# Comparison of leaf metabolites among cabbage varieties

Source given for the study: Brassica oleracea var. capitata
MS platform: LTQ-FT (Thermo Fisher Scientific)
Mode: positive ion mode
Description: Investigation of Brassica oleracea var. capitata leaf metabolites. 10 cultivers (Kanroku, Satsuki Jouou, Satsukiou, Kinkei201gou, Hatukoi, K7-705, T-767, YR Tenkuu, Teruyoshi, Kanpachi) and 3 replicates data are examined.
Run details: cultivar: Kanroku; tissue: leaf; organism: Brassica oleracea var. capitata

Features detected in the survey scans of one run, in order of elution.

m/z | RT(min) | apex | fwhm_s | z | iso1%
309.997 | 47.83 | 2.2e4 | 13 | - | -
698.447 | 47.86 | 2.8e4 | 27 | 1 | 48
1121.733 | 47.86 | 1.4e4 | 34 | - | -
223.504 | 47.86 | 1.1e4 | 9 | - | -
727.329 | 47.86 | 1.0e4 | 110 | - | -
726.345 | 47.86 | 9.5e3 | 11 | - | -
469.339 | 47.86 | 5.6e3 | 21 | - | -
776.233 | 47.89 | 1.5e4 | 54 | - | -
669.449 | 47.89 | 9.3e3 | 17 | - | -
756.539 | 47.89 | 8.3e3 | 29 | - | -
707.449 | 47.89 | 6.9e3 | 13 | - | -
310.310 | 47.92 | 2.3e4 | 13 | - | -
709.498 | 47.92 | 6.3e3 | 17 | - | -
724.508 | 47.96 | 1.2e4 | 19 | - | -
311.994 | 47.96 | 1.2e4 | 50 | - | -
1140.570 | 47.96 | 1.0e4 | 52 | - | -
640.286 | 47.96 | 8.5e3 | 15 | - | -
609.238 | 47.99 | 1.1e4 | 44 | - | -
716.458 | 47.99 | 8.6e3 | 10 | - | -
710.448 | 48.02 | 2.3e4 | 15 | - | -
1021.767 | 48.02 | 1.1e4 | 46 | - | -
598.491 | 48.02 | 9.3e3 | 27 | - | -
1123.715 | 48.05 | 4.1e4 | 31 | 1 | 71
266.232 | 48.05 | 2.2e4 | 29 | - | -
693.422 | 48.05 | 1.8e4 | 13 | - | -
539.628 | 48.05 | 1.6e4 | 9 | - | -
610.306 | 48.05 | 1.1e4 | 86 | - | -
382.029 | 48.08 | 2.9e4 | 7 | - | -
731.462 | 48.08 | 8.0e3 | 21 | - | -
308.000 | 48.11 | 2.7e4 | 17 | - | -
469.353 | 48.11 | 2.4e4 | 11 | - | -
664.491 | 48.11 | 1.8e4 | 31 | - | -
760.594 | 48.14 | 1.2e4 | 37 | - | -
810.454 | 48.14 | 8.2e3 | 37 | - | -
1139.729 | 48.14 | 8.0e3 | 17 | - | -
555.182 | 48.14 | 6.5e3 | 15 | - | -
612.290 | 48.14 | 6.4e3 | 9 | - | -
716.553 | 48.21 | 2.6e4 | 52 | - | -
726.345 | 48.21 | 1.8e4 | 10 | - | -
1139.570 | 48.21 | 1.6e4 | 117 | - | -
724.456 | 48.21 | 1.4e4 | 67 | - | -
497.111 | 48.21 | 1.4e4 | 44 | - | -
630.191 | 48.21 | 1.2e4 | 145 | - | -
609.270 | 48.24 | 2.7e4 | 19 | - | -
309.997 | 48.24 | 2.3e4 | 13 | - | -
1134.746 | 48.24 | 9.1e3 | 31 | - | -
714.491 | 48.24 | 8.3e3 | 12 | - | -
709.445 | 48.24 | 6.2e3 | 21 | - | -
609.315 | 48.27 | 5.7e3 | 25 | - | -
381.035 | 48.31 | 4.1e4 | 38 | 1 | 22
382.029 | 48.31 | 3.1e4 | 19 | - | -
1324.841 | 48.31 | 2.0e4 | 31 | - | -
717.537 | 48.31 | 2.0e4 | 42 | 1 | 41
745.502 | 48.31 | 7.5e3 | 16 | - | -
469.353 | 48.34 | 2.7e4 | 27 | - | -
376.021 | 48.37 | 1.5e4 | 16 | - | -
716.511 | 48.37 | 1.2e4 | 73 | - | -
738.549 | 48.40 | 1.6e4 | 52 | - | -
551.853 | 48.40 | 1.4e4 | 46 | - | -
1139.694 | 48.40 | 1.1e4 | 71 | - | -
714.475 | 48.40 | 1.0e4 | 36 | - | -
818.914 | 48.40 | 8.8e3 | 23 | - | -
327.271 | 48.44 | 2.8e4 | 25 | - | -
1325.843 | 48.44 | 1.9e4 | 21 | - | -
716.597 | 48.44 | 1.7e4 | 48 | 1 | 47
309.997 | 48.47 | 2.7e4 | 27 | - | -
345.282 | 48.47 | 1.6e4 | 66 | - | -
480.157 | 48.47 | 9.8e3 | 12 | - | -
716.534 | 48.50 | 4.2e4 | 50 | - | -
1432.127 | 48.50 | 1.2e4 | 44 | 1 | 93
540.593 | 48.50 | 6.8e3 | 16 | - | -
1122.646 | 48.53 | 1.5e4 | 19 | - | -
717.556 | 48.53 | 1.0e4 | 42 | - | -
1085.691 | 48.53 | 8.2e3 | 16 | - | -
1022.769 | 48.53 | 7.4e3 | 21 | - | -
716.583 | 48.57 | 3.1e4 | 46 | - | -
833.521 | 48.57 | 7.9e3 | 8 | - | -
698.448 | 48.60 | 2.9e4 | 23 | - | -
376.051 | 48.60 | 7.0e3 | 14 | - | -
376.021 | 48.63 | 1.2e4 | 23 | - | -
605.381 | 48.63 | 1.2e4 | 23 | - | -
826.561 | 48.63 | 1.1e4 | 31 | - | -
1140.575 | 48.63 | 9.9e3 | 13 | - | -
1425.038 | 48.63 | 9.9e3 | 10 | - | -
540.928 | 48.63 | 6.2e3 | 34 | - | -
1102.770 | 48.63 | 5.3e3 | 17 | - | -
619.528 | 48.66 | 9.5e3 | 21 | - | -
693.421 | 48.69 | 1.3e4 | 13 | - | -
710.448 | 48.69 | 1.3e4 | 17 | - | -
381.035 | 48.72 | 4.1e4 | 23 | - | -
380.040 | 48.72 | 1.8e4 | 23 | - | -
960.662 | 48.72 | 1.5e4 | 56 | - | -
1101.633 | 48.72 | 1.3e4 | 91 | - | -
377.047 | 48.76 | 1.3e4 | 36 | - | -
726.345 | 48.76 | 1.0e4 | 15 | - | -
266.232 | 48.79 | 1.9e4 | 53 | - | -
641.271 | 48.79 | 1.3e4 | 32 | - | -
811.902 | 48.79 | 9.6e3 | 17 | - | -
628.172 | 48.79 | 8.1e3 | 82 | - | -
609.270 | 48.82 | 3.4e4 | 37 | - | -
1101.613 | 48.82 | 1.1e4 | 9 | - | -
610.211 | 48.82 | 8.2e3 | 9 | - | -
382.029 | 48.85 | 3.2e4 | 29 | - | -
376.022 | 48.85 | 2.5e4 | 21 | - | -
378.017 | 48.85 | 2.1e4 | 13 | - | -
726.377 | 48.85 | 1.4e4 | 7 | - | -
1118.763 | 48.85 | 1.3e4 | 63 | 1 | 69
1124.536 | 48.85 | 1.2e4 | 58 | - | -
235.165 | 48.88 | 1.8e4 | 38 | - | -
463.131 | 48.88 | 1.5e4 | 30 | - | -
961.667 | 48.88 | 8.4e3 | 26 | - | -
1118.798 | 48.88 | 6.4e3 | 19 | - | -
378.018 | 48.91 | 1.5e4 | 51 | - | -
1020.753 | 48.91 | 1.2e4 | 46 | - | -
622.409 | 48.91 | 9.4e3 | 21 | - | -
726.392 | 48.91 | 9.2e3 | 40 | - | -
519.139 | 48.91 | 8.8e3 | 17 | - | -
1140.729 | 48.91 | 6.1e3 | 19 | - | -
308.000 | 48.94 | 3.6e4 | 40 | - | -
327.271 | 48.94 | 3.3e4 | 27 | - | -
309.997 | 48.94 | 2.6e4 | 19 | - | -
497.111 | 48.94 | 1.7e4 | 19 | - | -
1123.795 | 48.94 | 9.3e3 | 53 | 1 | 92
311.995 | 48.94 | 8.9e3 | 17 | - | -
683.465 | 48.94 | 8.8e3 | 15 | - | -
1121.641 | 48.98 | 1.9e4 | 47 | - | -
540.593 | 49.01 | 6.4e3 | 28 | - | -
1123.503 | 49.01 | 5.4e3 | 19 | - | -
818.914 | 49.04 | 1.4e4 | 19 | - | -
1107.678 | 49.04 | 1.0e4 | 34 | - | -
725.474 | 49.04 | 7.5e3 | 56 | - | -
741.471 | 49.04 | 7.0e3 | 24 | - | -
545.944 | 49.04 | 6.3e3 | 13 | - | -
810.455 | 49.04 | 6.0e3 | 26 | 2 | 94
664.491 | 49.07 | 1.9e4 | 31 | - | -
539.622 | 49.07 | 1.3e4 | 36 | - | -
1085.693 | 49.07 | 1.0e4 | 20 | - | -
727.381 | 49.07 | 8.3e3 | 38 | - | -
782.533 | 49.07 | 6.5e3 | 27 | - | -
610.296 | 49.10 | 1.2e4 | 13 | - | -
671.465 | 49.10 | 1.2e4 | 38 | - | -
223.510 | 49.10 | 9.3e3 | 13 | - | -
709.509 | 49.10 | 5.5e3 | 7 | - | -
783.573 | 49.14 | 1.6e4 | 73 | - | -
811.375 | 49.14 | 1.0e4 | 78 | - | -
811.901 | 49.14 | 9.2e3 | 18 | - | -
430.371 | 49.16 | 1.0e4 | 27 | - | -
235.186 | 49.16 | 9.4e3 | 13 | - | -
249.206 | 49.19 | 1.0e4 | 29 | - | -
1140.698 | 49.19 | 8.0e3 | 9 | - | -
235.165 | 49.22 | 1.8e4 | 45 | - | -
851.252 | 49.22 | 7.6e3 | 9 | - | -
1120.655 | 49.22 | 7.2e3 | 37 | - | -
309.997 | 49.25 | 2.8e4 | 20 | - | -
1022.770 | 49.25 | 1.1e4 | 12 | - | -
726.524 | 49.28 | 7.2e3 | 14 | - | -
1220.784 | 49.28 | 6.8e3 | 9 | - | -
376.051 | 49.28 | 5.7e3 | 14 | - | -
235.167 | 49.28 | 5.2e3 | 16 | - | -
629.194 | 49.31 | 2.5e4 | 73 | - | -
725.495 | 49.34 | 3.8e4 | 193 | - | -
376.021 | 49.34 | 1.4e4 | 19 | - | -
1102.620 | 49.34 | 9.3e3 | 51 | - | -
726.479 | 49.34 | 7.0e3 | 11 | - | -
782.570 | 49.37 | 3.6e4 | 79 | - | -
266.232 | 49.37 | 1.6e4 | 12 | - | -
345.282 | 49.37 | 1.2e4 | 21 | - | -
643.587 | 49.37 | 6.6e3 | 11 | - | -
235.185 | 49.40 | 9.2e3 | 25 | - | -
724.455 | 49.43 | 1.0e4 | 22 | - | -
709.447 | 49.43 | 8.1e3 | 23 | - | -
463.130 | 49.46 | 1.7e4 | 41 | - | -
810.939 | 49.46 | 1.2e4 | 45 | - | -
425.214 | 49.49 | 3.0e4 | 7 | - | -
403.221 | 49.49 | 1.2e4 | 9 | - | -
237.187 | 49.49 | 1.2e4 | 24 | - | -
487.301 | 49.49 | 1.1e4 | 9 | - | -
726.214 | 49.49 | 5.8e3 | 12 | - | -
382.029 | 49.52 | 3.2e4 | 53 | - | -
420.259 | 49.52 | 1.6e4 | 11 | - | -
539.612 | 49.52 | 1.2e4 | 18 | - | -
1084.691 | 49.55 | 3.0e4 | 201 | - | -
1495.824 | 49.55 | 2.1e4 | 99 | - | -
266.232 | 49.55 | 2.0e4 | 56 | - | -
715.455 | 49.55 | 1.4e4 | 50 | - | -
610.305 | 49.55 | 7.3e3 | 11 | - | -
381.026 | 49.55 | 6.0e3 | 22 | - | -
1104.707 | 49.58 | 1.0e4 | 66 | - | -
378.018 | 49.61 | 1.6e4 | 13 | - | -
377.047 | 49.61 | 1.3e4 | 36 | - | -
249.206 | 49.61 | 1.1e4 | 16 | - | -
765.519 | 49.64 | 2.2e4 | 34 | 1 | 37
740.523 | 49.64 | 1.9e4 | 39 | - | -
769.471 | 49.64 | 1.3e4 | 31 | - | -
1101.767 | 49.64 | 1.1e4 | 59 | - | -
756.553 | 49.64 | 6.4e3 | 7 | - | -
1124.721 | 49.67 | 3.3e4 | 87 | - | -
1185.169 | 49.67 | 1.7e4 | 11 | - | -
608.268 | 49.67 | 1.1e4 | 49 | - | -
765.571 | 49.67 | 8.9e3 | 25 | - | -
723.460 | 49.67 | 8.7e3 | 27 | - | -
1126.529 | 49.67 | 7.8e3 | 11 | - | -
308.000 | 49.70 | 3.1e4 | 7 | - | -
627.482 | 49.70 | 1.7e4 | 27 | - | -
376.021 | 49.70 | 1.6e4 | 11 | - | -
747.468 | 49.70 | 1.5e4 | 13 | 1 | 46
1020.755 | 49.70 | 1.5e4 | 40 | - | -
1101.615 | 49.70 | 1.4e4 | 56 | - | -
1107.675 | 49.70 | 1.2e4 | 59 | - | -
850.252 | 49.70 | 1.2e4 | 27 | - | -
781.579 | 49.73 | 8.4e3 | 16 | - | -
864.585 | 49.76 | 3.7e4 | 29 | - | -
766.477 | 49.76 | 7.1e3 | 18 | - | -
1357.786 | 49.79 | 2.6e4 | 32 | - | -
1494.006 | 49.79 | 1.6e4 | 21 | - | -
825.547 | 49.79 | 1.4e4 | 29 | - | -
764.463 | 49.79 | 1.1e4 | 27 | - | -
376.051 | 49.79 | 8.8e3 | 29 | - | -
766.497 | 49.79 | 7.6e3 | 22 | - | -
1123.536 | 49.82 | 2.8e4 | 38 | 1 | 53
336.326 | 49.82 | 2.7e4 | 30 | - | -
778.548 | 49.82 | 2.0e4 | 23 | - | -
817.558 | 49.82 | 2.0e4 | 27 | 1 | 37
1370.389 | 49.82 | 9.2e3 | 14 | - | -
785.461 | 49.85 | 2.1e4 | 34 | 1 | 52
1122.536 | 49.85 | 2.0e4 | 31 | - | -
376.021 | 49.85 | 1.9e4 | 14 | - | -
1101.634 | 49.85 | 1.5e4 | 47 | - | -
567.441 | 49.85 | 1.4e4 | 25 | - | -
769.450 | 49.85 | 1.2e4 | 27 | - | -
1356.783 | 49.88 | 4.9e4 | 32 | - | -
1218.776 | 49.88 | 3.0e4 | 140 | 1 | 87
1183.666 | 49.88 | 2.4e4 | 32 | - | -
824.544 | 49.88 | 2.2e4 | 29 | - | -
865.587 | 49.88 | 2.0e4 | 27 | - | -
378.018 | 49.88 | 1.7e4 | 16 | - | -
826.560 | 49.88 | 1.7e4 | 71 | - | -
1495.009 | 49.88 | 1.7e4 | 29 | 1 | 72
729.494 | 49.88 | 1.5e4 | 21 | - | -
764.568 | 49.88 | 1.4e4 | 31 | - | -
1022.771 | 49.88 | 1.1e4 | 62 | - | -
1119.768 | 49.88 | 8.0e3 | 29 | - | -
378.008 | 49.88 | 7.4e3 | 18 | - | -
381.035 | 49.91 | 4.7e4 | 11 | - | -
308.000 | 49.91 | 4.0e4 | 20 | - | -
626.478 | 49.91 | 2.8e4 | 29 | - | -
767.541 | 49.91 | 1.7e4 | 30 | - | -
377.047 | 49.91 | 1.5e4 | 36 | - | -
1358.791 | 49.91 | 1.0e4 | 18 | - | -
777.236 | 49.91 | 8.4e3 | 16 | - | -
585.413 | 49.91 | 8.3e3 | 11 | - | -
1104.706 | 49.91 | 7.9e3 | 11 | - | -
469.354 | 49.94 | 2.8e4 | 115 | - | -
1041.780 | 49.94 | 1.6e4 | 27 | 1 | 63
747.489 | 49.94 | 1.5e4 | 20 | - | -
747.523 | 49.94 | 1.0e4 | 31 | - | -
864.565 | 49.94 | 1.0e4 | 16 | - | -
748.477 | 49.94 | 9.2e3 | 11 | - | -
781.487 | 49.94 | 5.6e3 | 12 | - | -
1184.167 | 49.97 | 3.6e4 | 36 | 2 | 81
235.186 | 49.97 | 1.1e4 | 30 | - | -
1125.538 | 49.97 | 1.1e4 | 23 | - | -
235.187 | 49.97 | 7.1e3 | 18 | - | -
309.998 | 50.00 | 2.4e4 | 9 | - | -
1118.652 | 50.00 | 2.0e4 | 91 | 1 | 75
765.466 | 50.00 | 7.8e3 | 23 | - | -
615.405 | 50.03 | 2.0e4 | 32 | - | -
556.442 | 50.03 | 1.8e4 | 11 | - | -
630.192 | 50.03 | 1.5e4 | 14 | - | -
1066.640 | 50.03 | 1.2e4 | 62 | - | -
376.021 | 50.06 | 2.6e4 | 21 | - | -
1102.636 | 50.06 | 1.0e4 | 34 | - | -
780.484 | 50.06 | 9.6e3 | 85 | - | -
585.441 | 50.09 | 1.8e4 | 36 | - | -
765.519 | 50.09 | 1.7e4 | 9 | - | -
540.595 | 50.09 | 7.1e3 | 19 | - | -
1495.827 | 50.12 | 1.4e4 | 32 | - | -
359.748 | 50.15 | 1.1e4 | 9 | - | -
1100.714 | 50.18 | 3.5e4 | 258 | - | -
781.518 | 50.18 | 2.0e4 | 67 | - | -
1065.639 | 50.18 | 1.7e4 | 38 | - | -
1139.732 | 50.18 | 8.8e3 | 23 | - | -
595.472 | 50.21 | 9.6e3 | 18 | - | -
308.000 | 50.24 | 3.1e4 | 14 | - | -
512.416 | 50.24 | 2.9e4 | 11 | - | -
780.574 | 50.24 | 1.9e4 | 66 | 1 | 51
724.458 | 50.24 | 7.6e3 | 11 | - | -
666.603 | 50.24 | 6.8e3 | 13 | - | -
818.915 | 50.27 | 1.2e4 | 22 | - | -
726.470 | 50.27 | 7.5e3 | 24 | - | -
379.034 | 50.30 | 2.0e4 | 51 | - | -
1123.795 | 50.30 | 8.5e3 | 45 | - | -
780.515 | 50.33 | 4.6e4 | 76 | - | -
780.590 | 50.33 | 1.2e4 | 76 | - | -
811.376 | 50.33 | 8.5e3 | 57 | - | -
376.022 | 50.36 | 1.7e4 | 17 | - | -
379.047 | 50.36 | 9.3e3 | 28 | - | -
1118.794 | 50.36 | 8.7e3 | 17 | - | -
781.542 | 50.39 | 2.0e4 | 53 | - | -
308.000 | 50.42 | 3.5e4 | 22 | - | -
1341.839 | 50.42 | 2.3e4 | 24 | - | -
610.274 | 50.42 | 1.3e4 | 22 | - | -
810.437 | 50.42 | 1.2e4 | 67 | - | -
1104.706 | 50.42 | 1.1e4 | 30 | - | -
1060.682 | 50.42 | 1.0e4 | 11 | - | -
707.482 | 50.42 | 6.3e3 | 15 | - | -
468.389 | 50.45 | 2.9e4 | 13 | - | -
1464.121 | 50.45 | 2.6e4 | 19 | 1 | 92
754.545 | 50.45 | 1.9e4 | 28 | - | -
1177.197 | 50.45 | 1.8e4 | 21 | - | -
1441.034 | 50.45 | 1.4e4 | 28 | - | -
1102.619 | 50.45 | 9.3e3 | 24 | - | -
726.344 | 50.45 | 8.9e3 | 15 | - | -
727.395 | 50.45 | 8.1e3 | 20 | - | -
732.593 | 50.48 | 3.0e4 | 17 | 1 | 47
366.272 | 50.48 | 2.6e4 | 24 | - | -
1176.696 | 50.48 | 2.6e4 | 33 | - | -
1093.844 | 50.48 | 1.8e4 | 80 | - | -
378.018 | 50.48 | 1.2e4 | 35 | - | -
311.995 | 50.48 | 9.9e3 | 29 | - | -
1124.538 | 50.52 | 1.0e4 | 22 | - | -
1440.025 | 50.55 | 1.7e4 | 11 | - | -
630.190 | 50.55 | 1.6e4 | 22 | - | -
249.206 | 50.55 | 8.9e3 | 41 | - | -
733.531 | 50.58 | 2.9e4 | 28 | 1 | 30
1340.838 | 50.58 | 2.6e4 | 30 | - | -
1176.194 | 50.58 | 2.0e4 | 24 | - | -
770.519 | 50.58 | 1.4e4 | 21 | - | -
1119.769 | 50.58 | 9.9e3 | 24 | - | -
755.547 | 50.58 | 9.9e3 | 13 | - | -
780.538 | 50.61 | 3.6e4 | 11 | - | -
424.363 | 50.61 | 2.8e4 | 11 | - | -
1442.038 | 50.61 | 1.2e4 | 22 | - | -
1092.840 | 50.64 | 2.7e4 | 20 | - | -
1495.823 | 50.64 | 1.5e4 | 73 | - | -
377.048 | 50.64 | 1.1e4 | 39 | - | -
381.028 | 50.64 | 6.4e3 | 46 | - | -
732.502 | 50.67 | 9.3e3 | 17 | - | -
1124.722 | 50.70 | 3.9e4 | 21 | - | -
308.000 | 50.70 | 3.9e4 | 16 | 1 | 21
235.165 | 50.70 | 1.1e4 | 33 | - | -
1439.018 | 50.70 | 1.0e4 | 15 | - | -
382.029 | 50.73 | 3.3e4 | 9 | - | -
376.021 | 50.73 | 2.1e4 | 18 | - | -
731.461 | 50.73 | 1.3e4 | 20 | - | -
1123.507 | 50.73 | 9.3e3 | 15 | - | -
380.337 | 50.80 | 2.5e4 | 13 | - | -
1487.017 | 50.80 | 1.3e4 | 28 | - | -
726.344 | 50.80 | 1.2e4 | 11 | - | -
394.352 | 50.80 | 1.0e4 | 9 | - | -
235.187 | 50.80 | 7.5e3 | 15 | - | -
382.029 | 50.83 | 2.9e4 | 7 | - | -
430.371 | 50.83 | 1.5e4 | 34 | - | -
609.238 | 50.83 | 1.1e4 | 18 | - | -
1319.760 | 50.83 | 1.1e4 | 16 | - | -
811.400 | 50.83 | 8.9e3 | 16 | - | -
1102.771 | 50.83 | 6.8e3 | 13 | - | -
595.472 | 50.86 | 1.0e4 | 27 | - | -
496.117 | 50.86 | 9.5e3 | 15 | - | -
769.566 | 50.89 | 2.5e4 | 16 | - | -
726.480 | 50.89 | 1.4e4 | 16 | - | -
740.523 | 50.89 | 1.2e4 | 28 | - | -
930.616 | 50.89 | 1.2e4 | 18 | - | -
1200.766 | 50.89 | 6.8e3 | 29 | - | -
309.991 | 50.89 | 6.6e3 | 16 | - | -
1019.750 | 50.92 | 2.5e4 | 43 | - | -
1125.727 | 50.92 | 1.7e4 | 31 | - | -
736.492 | 50.92 | 1.5e4 | 30 | - | -
589.482 | 50.92 | 1.4e4 | 39 | - | -
1490.041 | 50.92 | 1.3e4 | 9 | - | -
794.505 | 50.92 | 1.3e4 | 10 | - | -
269.814 | 50.92 | 1.1e4 | 16 | - | -
628.177 | 50.92 | 8.0e3 | 18 | - | -
540.612 | 50.94 | 4.6e4 | 76 | 3 | 108
725.495 | 50.94 | 3.7e4 | 116 | - | -
721.452 | 50.94 | 1.4e4 | 10 | - | -
886.504 | 50.94 | 8.7e3 | 12 | - | -
726.377 | 50.97 | 1.7e4 | 34 | - | -
555.175 | 50.97 | 1.3e4 | 73 | - | -
818.412 | 50.97 | 1.3e4 | 16 | 2 | 92
768.562 | 51.00 | 4.7e4 | 26 | - | -
382.029 | 51.00 | 4.0e4 | 16 | - | -
493.117 | 51.00 | 3.9e4 | 160 | - | -
738.479 | 51.00 | 1.9e4 | 12 | - | -
1021.767 | 51.00 | 1.8e4 | 19 | - | -
732.483 | 51.00 | 1.3e4 | 109 | - | -
644.591 | 51.00 | 1.3e4 | 12 | - | -
1037.779 | 51.00 | 1.3e4 | 21 | - | -
1139.734 | 51.00 | 8.0e3 | 43 | - | -
390.267 | 51.00 | 7.4e3 | 9 | - | -
1038.793 | 51.03 | 1.6e4 | 25 | - | -
1123.794 | 51.03 | 1.3e4 | 39 | 1 | 71
615.404 | 51.03 | 1.3e4 | 19 | - | -
729.446 | 51.03 | 1.1e4 | 26 | - | -
352.259 | 51.03 | 9.6e3 | 19 | - | -
724.457 | 51.03 | 9.1e3 | 45 | - | -
844.691 | 51.03 | 8.1e3 | 18 | - | -
609.270 | 51.06 | 2.9e4 | 31 | - | -
630.191 | 51.06 | 1.4e4 | 51 | - | -
887.562 | 51.06 | 9.5e3 | 16 | - | -
